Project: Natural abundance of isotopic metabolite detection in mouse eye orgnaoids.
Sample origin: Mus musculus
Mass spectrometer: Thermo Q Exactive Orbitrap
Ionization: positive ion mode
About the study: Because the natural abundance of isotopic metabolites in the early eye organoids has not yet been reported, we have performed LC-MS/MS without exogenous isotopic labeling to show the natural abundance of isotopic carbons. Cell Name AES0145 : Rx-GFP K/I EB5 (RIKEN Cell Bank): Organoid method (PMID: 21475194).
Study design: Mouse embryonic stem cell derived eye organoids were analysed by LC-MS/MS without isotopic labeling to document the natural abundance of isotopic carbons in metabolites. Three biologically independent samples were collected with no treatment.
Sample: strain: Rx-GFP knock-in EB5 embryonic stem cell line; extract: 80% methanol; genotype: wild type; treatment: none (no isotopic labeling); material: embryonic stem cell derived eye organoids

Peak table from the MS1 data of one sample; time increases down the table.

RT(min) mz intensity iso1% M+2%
3.30 360.2197 2.8e5 - -
3.30 320.2063 2.2e5 - -
3.30 448.2317 1.8e5 - -
3.30 83.0625 1.1e5 - -
3.33 403.1744 7.5e5 - -
3.33 316.2647 4.7e5 - -
3.33 283.1172 3.2e5 - -
3.33 302.2142 3.1e5 - -
3.33 688.4951 3.0e5 - -
3.33 61.0398 2.4e5 - -
3.33 284.1179 1.5e5 - -
3.33 153.0907 1.5e5 - -
3.33 169.1220 1.4e5 - -
3.33 127.1116 1.3e5 - -
3.33 186.1067 7.7e4 - -
3.36 663.4508 5.6e5 - -
3.36 106.0683 3.3e5 - -
3.36 300.2892 2.9e5 - -
3.36 338.1777 2.6e5 - -
3.36 169.0857 2.2e5 - -
3.36 441.1304 2.0e5 - -
3.36 798.1583 7.6e4 - -
3.38 316.2112 8.0e5 17 -
3.38 401.1585 3.6e5 - -
3.38 701.4062 2.9e5 47 -
3.38 158.0599 2.7e5 - -
3.38 441.1512 2.4e5 - -
3.38 685.4325 2.1e5 - -
3.38 115.0752 1.4e5 - -
3.38 150.0912 8.9e4 - -
3.38 298.0961 7.7e4 - -
3.38 231.1627 6.7e4 - -
3.41 207.1586 4.6e5 - -
3.41 374.3257 3.3e5 - -
3.41 180.1017 3.1e5 - -
3.41 261.1020 2.2e5 - -
3.41 224.1853 2.0e5 - -
3.41 199.1326 1.5e5 - -
3.41 120.0807 1.2e5 - -
3.41 176.0704 9.1e4 - -
3.44 247.1900 2.7e5 - -
3.44 331.2083 1.9e5 - -
3.44 309.2267 1.2e5 - -
3.44 195.1012 5.9e4 - -
3.47 240.1801 5.3e5 - -
3.47 163.1326 4.4e5 - -
3.47 389.0947 1.1e5 - -
3.47 345.1303 9.4e4 - -
3.47 92.0615 8.7e4 - -
3.47 101.0596 6.5e4 - -
3.47 89.0709 6.0e4 - -
3.50 173.0708 7.6e5 - -
3.50 436.1957 4.6e5 24 -
3.50 316.3204 4.5e5 - -
3.50 219.1125 4.2e5 - -
3.50 265.2005 2.0e5 - -
3.50 114.5583 1.8e5 - -
3.50 457.1250 1.6e5 - -
3.50 146.1174 1.6e5 - -
3.50 287.1825 1.4e5 - -
3.50 232.9642 1.2e5 - -
3.50 152.1068 1.1e5 - -
3.50 104.1069 1.1e5 - -
3.50 313.1614 1.0e5 - -
3.50 686.4359 9.7e4 - -
3.50 185.1295 8.9e4 - -
3.50 198.1122 8.7e4 - -
3.50 91.0946 8.1e4 - -
3.50 336.2010 8.1e4 - -
3.50 130.1330 7.0e4 - -
3.50 132.0977 7.0e4 - -
3.50 116.0890 5.8e4 - -
3.50 226.2162 5.8e4 - -
3.50 111.0552 5.3e4 - -
3.50 171.1310 4.8e4 - -
3.52 235.0975 7.0e5 - -
3.52 251.1849 6.6e5 - -
3.52 455.4200 6.2e5 - -
3.52 186.1123 4.6e5 - -
3.52 273.1669 4.1e5 - -
3.52 128.0809 2.9e5 - -
3.52 210.1533 2.6e5 - -
3.52 411.3935 2.3e5 - -
3.52 558.4348 2.3e5 - -
3.52 289.1407 2.1e5 - -
3.52 188.1067 2.0e5 - -
3.52 164.0737 2.0e5 - -
3.52 183.1741 1.2e5 - -
3.52 202.9690 1.1e5 - -
3.52 203.1484 1.1e5 - -
3.52 150.0855 9.4e4 - -
3.52 118.0602 8.5e4 - -
3.52 201.1846 7.7e4 - -
3.52 247.1662 7.5e4 - -
3.52 147.0939 7.4e4 - -
3.52 167.0549 7.2e4 - -
3.52 123.0914 6.8e4 - -
3.52 138.0661 5.5e4 - -
3.52 193.0969 5.5e4 - -
3.52 147.0762 5.4e4 - -
